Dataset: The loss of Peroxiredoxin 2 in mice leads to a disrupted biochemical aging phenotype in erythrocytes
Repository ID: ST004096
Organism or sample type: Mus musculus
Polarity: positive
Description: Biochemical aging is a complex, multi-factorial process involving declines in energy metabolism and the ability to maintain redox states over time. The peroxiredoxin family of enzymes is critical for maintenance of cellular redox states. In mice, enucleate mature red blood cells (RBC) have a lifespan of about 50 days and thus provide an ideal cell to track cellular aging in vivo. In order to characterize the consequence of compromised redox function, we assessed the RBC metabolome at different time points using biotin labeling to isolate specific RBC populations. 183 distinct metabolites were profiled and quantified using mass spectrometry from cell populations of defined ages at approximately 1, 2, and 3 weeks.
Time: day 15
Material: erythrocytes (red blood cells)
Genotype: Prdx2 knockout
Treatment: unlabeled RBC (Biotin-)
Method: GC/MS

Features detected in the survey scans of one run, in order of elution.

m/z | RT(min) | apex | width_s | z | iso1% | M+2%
232.0 | 3.03 | 1.2e5 | 1 | - | - | -
250.6 | 3.03 | 7.3e4 | 2 | - | - | -
261.3 | 3.03 | 1.1e5 | 1 | - | - | -
280.7 | 3.03 | 8.5e4 | 1 | - | - | -
266.9 | 3.04 | 6.5e4 | 1 | - | - | -
216.6 | 3.05 | 2.1e5 | 1 | - | - | -
202.9 | 3.05 | 2.0e5 | 1 | - | - | -
213.1 | 3.05 | 1.2e5 | 2 | - | - | -
160.4 | 3.05 | 1.0e5 | 2 | - | - | -
94.3 | 3.05 | 9.6e4 | 1 | - | - | -
201.9 | 3.05 | 9.3e4 | 1 | - | - | -
211.9 | 3.05 | 6.8e4 | 1 | - | - | -
256.4 | 3.06 | 1.2e5 | 1 | - | - | -
92.4 | 3.06 | 7.7e4 | 2 | - | - | -
80.6 | 3.08 | 9.7e4 | 2 | - | - | -
135.3 | 3.08 | 1.1e5 | 2 | - | - | -
113.4 | 3.09 | 1.4e5 | 3 | - | - | -
280.8 | 3.09 | 1.7e5 | 2 | - | - | -
129.4 | 3.10 | 2.4e5 | 3 | - | - | -
209.1 | 3.10 | 1.4e5 | 5 | - | - | -
88.0 | 3.10 | 8.4e4 | 1 | - | - | -
159.1 | 3.11 | 2.2e5 | 1 | 1 | 15 | 15
114.2 | 3.11 | 1.1e5 | 2 | - | - | -
142.4 | 3.11 | 1.0e5 | 4 | - | - | -
185.2 | 3.11 | 9.8e4 | 2 | - | - | -
96.0 | 3.11 | 8.2e4 | 2 | - | - | -
177.1 | 3.11 | 7.2e4 | 2 | - | - | -
143.3 | 3.11 | 2.3e5 | 2 | - | - | -
158.2 | 3.11 | 8.2e4 | 1 | - | - | -
99.4 | 3.12 | 1.5e5 | 2 | - | - | -
128.0 | 3.12 | 1.1e5 | 2 | - | - | -
243.0 | 3.13 | 6.9e4 | 2 | - | - | -
119.7 | 3.13 | 1.6e5 | 2 | - | - | -
152.1 | 3.14 | 3.1e5 | 1 | - | - | -
131.2 | 3.14 | 2.1e5 | 2 | - | - | -
136.8 | 3.14 | 7.8e4 | 2 | - | - | -
242.4 | 3.15 | 1.3e5 | 2 | - | - | -
282.3 | 3.16 | 7.3e4 | 3 | - | - | -
176.3 | 3.16 | 6.2e4 | 2 | - | - | -
122.3 | 3.17 | 7.9e4 | 1 | - | - | -
